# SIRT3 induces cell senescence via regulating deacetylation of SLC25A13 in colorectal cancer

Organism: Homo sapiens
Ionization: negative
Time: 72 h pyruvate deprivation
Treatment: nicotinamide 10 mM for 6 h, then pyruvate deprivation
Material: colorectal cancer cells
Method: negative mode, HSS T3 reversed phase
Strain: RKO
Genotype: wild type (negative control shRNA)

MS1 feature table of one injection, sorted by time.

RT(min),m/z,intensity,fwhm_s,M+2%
1.51,180.919,4.0e5,10,-
1.51,125.871,3.7e5,12,-
1.51,171.018,3.5e5,9,-
1.51,180.916,3.4e5,23,-
1.51,391.053,2.7e5,13,-
1.51,214.896,2.1e5,12,-
1.52,178.919,1.2e6,20,-
1.52,124.889,5.4e5,12,-
1.52,343.980,4.9e5,16,-
1.52,696.041,3.7e5,21,-
1.52,635.140,3.5e5,27,-
1.52,225.914,3.4e5,10,-
1.52,192.032,3.3e5,10,-
1.52,337.012,2.5e5,12,-
1.52,253.859,2.2e5,9,-
1.52,124.893,2.1e5,18,-
1.52,260.993,2.1e5,6,-
1.52,283.102,2.1e5,7,-
1.54,223.917,9.4e5,23,-
1.54,124.999,6.2e5,13,-
1.54,217.882,5.3e5,15,-
1.54,224.998,5.2e5,16,-
1.54,267.943,5.0e5,11,-
1.54,686.012,3.8e5,14,-
1.54,299.954,3.4e5,7,-
1.54,770.996,2.9e5,9,-
1.54,226.047,2.8e5,5,-
1.54,288.988,2.6e5,10,-
1.54,156.974,2.6e5,7,-
1.54,218.981,2.3e5,7,-
1.56,269.024,9.1e5,18,-
1.56,380.014,4.7e5,27,-
1.56,211.892,3.0e5,12,-
1.56,418.052,2.4e5,6,-
1.56,144.957,2.1e5,6,-
1.57,239.911,5.4e5,18,-
1.57,613.158,3.1e5,24,-
1.57,189.856,3.0e5,9,-
1.57,239.076,3.0e5,8,-
1.57,156.028,2.8e5,25,-
1.57,85.027,1.8e5,12,-
1.58,275.087,1.6e6,8,-
1.58,190.016,1.3e6,9,-
1.58,113.987,8.6e5,10,-
1.58,146.964,5.5e5,17,-
1.58,132.866,5.3e5,19,-
1.58,141.017,3.3e5,6,-
1.58,302.030,2.7e5,5,-
1.58,126.996,2.7e5,6,-
1.58,297.069,2.6e5,8,-
1.58,234.913,2.6e5,13,-
1.60,112.039,1.1e6,10,-
1.60,203.066,8.0e5,6,-
1.60,332.960,5.6e5,12,-
1.60,229.047,4.1e5,8,-
1.60,184.060,4.1e5,5,-
1.60,313.050,3.8e5,11,-
1.60,134.863,3.2e5,15,-
1.60,202.035,2.9e5,6,-
1.60,273.915,2.4e5,9,-
1.60,322.113,2.4e5,4,-
1.62,186.044,5.5e5,11,-
1.62,208.972,5.2e5,11,-
1.62,568.963,3.7e5,10,-
1.62,328.078,3.4e5,8,-
1.63,158.044,1.9e6,7,-
1.63,332.109,4.1e5,12,-
1.63,173.055,3.4e5,6,-
1.65,96.836,1.1e6,3,-
1.65,229.951,1.0e6,21,-
1.65,263.007,4.7e5,12,-
1.65,326.962,4.4e5,15,-
1.65,103.002,4.3e5,6,-
1.65,149.032,3.9e5,14,-
1.65,328.960,3.2e5,12,-
1.65,171.945,3.1e5,12,-
1.65,171.018,3.1e5,5,-
1.65,277.983,3.0e5,13,-
1.65,269.940,2.6e5,11,-
1.66,188.948,7.3e5,20,-
1.66,227.972,7.0e5,17,-
1.66,217.011,6.4e5,19,-
1.66,225.060,5.4e5,4,-
1.66,123.945,4.2e5,16,-
1.66,187.859,3.6e5,13,-
1.66,402.993,3.1e5,7,-
1.66,187.021,3.0e5,10,-
1.66,325.006,1.7e5,16,-
1.68,122.023,1.4e6,226,-
1.68,188.014,1.3e6,14,-
1.68,179.054,1.2e6,12,-
1.68,174.000,9.7e5,23,-
1.68,330.042,7.1e5,9,-
1.68,99.924,7.0e5,17,-
1.68,187.107,7.0e5,10,-
1.68,207.999,6.3e5,11,-
1.68,267.943,6.0e5,5,-
1.68,278.980,4.8e5,10,-
1.68,308.884,4.5e5,11,-
1.68,306.935,3.8e5,4,-
1.68,75.007,3.5e5,6,-
1.68,307.033,2.7e5,12,-
1.68,303.934,1.7e5,14,-
1.68,157.085,1.6e5,16,-
1.68,346.065,1.6e5,5,-
1.68,381.989,1.5e5,18,-
1.69,465.970,8.3e5,11,-
1.69,151.037,7.8e5,11,-
1.69,335.108,7.8e5,10,-
1.69,234.974,7.3e5,17,-
1.69,229.971,7.2e5,16,-
1.69,479.106,7.1e5,13,-
1.69,103.918,5.1e5,49,-
1.69,310.881,4.8e5,8,-
1.69,280.980,3.6e5,9,-
1.69,236.970,3.5e5,5,-
1.69,355.075,3.3e5,12,-
1.69,412.996,3.0e5,20,-
1.69,280.021,2.9e5,13,-
1.69,107.034,2.9e5,6,-
1.69,155.008,2.2e5,11,-
1.69,300.936,1.8e5,10,-
1.69,96.965,1.6e5,20,-
1.71,233.945,1.3e6,25,-
1.71,779.103,1.0e6,12,-
1.71,232.974,1.0e6,16,-
1.71,196.046,9.6e5,12,-
1.71,161.044,7.0e5,36,-
1.71,213.036,5.5e5,6,-
1.71,248.018,4.9e5,7,-
1.71,166.035,3.4e5,8,-
1.71,286.016,3.4e5,7,-
1.71,140.033,3.2e5,8,-
1.71,275.987,3.0e5,11,-
1.71,209.996,2.9e5,6,-
1.71,241.972,1.6e5,5,-
1.71,270.000,1.6e5,12,-
1.71,243.054,1.5e5,7,-
1.72,262.055,1.1e6,9,-
1.72,201.050,9.9e5,9,-
1.72,218.028,5.7e5,11,-
1.72,474.076,5.6e5,6,-
1.72,165.028,4.0e5,5,-
1.72,320.013,3.2e5,6,-
1.72,457.023,2.0e5,14,-
1.74,91.002,1.2e6,5,-
1.74,173.019,8.0e5,16,-
1.74,143.008,6.1e5,10,-
1.74,242.077,4.4e5,7,-
1.74,290.986,2.9e5,5,-
1.74,346.124,2.7e5,19,-
1.74,278.054,2.5e5,8,-
1.74,322.840,2.3e5,10,-
1.76,101.023,2.0e6,25,-
1.76,116.927,1.9e6,51,-
1.76,435.040,9.8e5,15,-
1.76,164.037,6.4e5,29,-
1.76,240.048,6.1e5,17,-
1.76,112.997,5.2e5,28,-
1.76,279.083,4.7e5,8,-
1.76,390.114,2.8e5,9,-
1.76,171.101,2.5e5,13,-
1.76,326.035,2.3e5,13,-
1.76,203.041,2.1e5,14,-
1.77,127.013,1.8e6,38,-
1.77,336.991,8.8e5,15,-
1.77,145.012,7.9e5,16,-
1.77,363.097,6.5e5,11,-
1.77,374.003,4.0e5,15,-
1.77,424.075,3.5e5,12,-
1.77,306.049,2.8e5,10,-
1.77,402.967,2.7e5,9,-
1.77,496.058,2.4e5,7,-
1.79,380.986,1.6e6,21,-
1.79,281.053,1.1e6,17,-
1.79,408.005,4.5e5,12,-
1.79,347.039,3.3e5,10,-
1.79,260.056,2.6e5,7,-
1.79,283.944,2.2e5,8,-
1.79,384.031,2.2e5,15,-
1.79,270.977,2.0e5,11,-
1.79,145.024,1.6e5,9,-
1.80,382.983,6.1e5,18,-
1.80,386.023,4.1e5,6,-
1.80,302.098,4.0e5,14,-
1.80,323.002,2.4e5,8,-
1.80,292.965,2.0e5,6,-
1.82,421.005,1.5e6,20,-
1.82,323.047,7.8e5,19,-
1.82,175.023,6.8e5,15,-
1.82,442.987,4.8e5,15,-
1.82,216.030,4.4e5,8,-
1.82,176.055,4.0e5,15,-
1.82,146.995,3.3e5,7,-
1.82,82.952,3.0e5,13,-
1.82,112.015,2.7e5,14,-
1.82,80.757,2.4e5,15,-
1.82,132.028,1.8e5,11,-
1.82,406.989,1.7e5,8,-
1.84,101.022,1.9e6,4,-
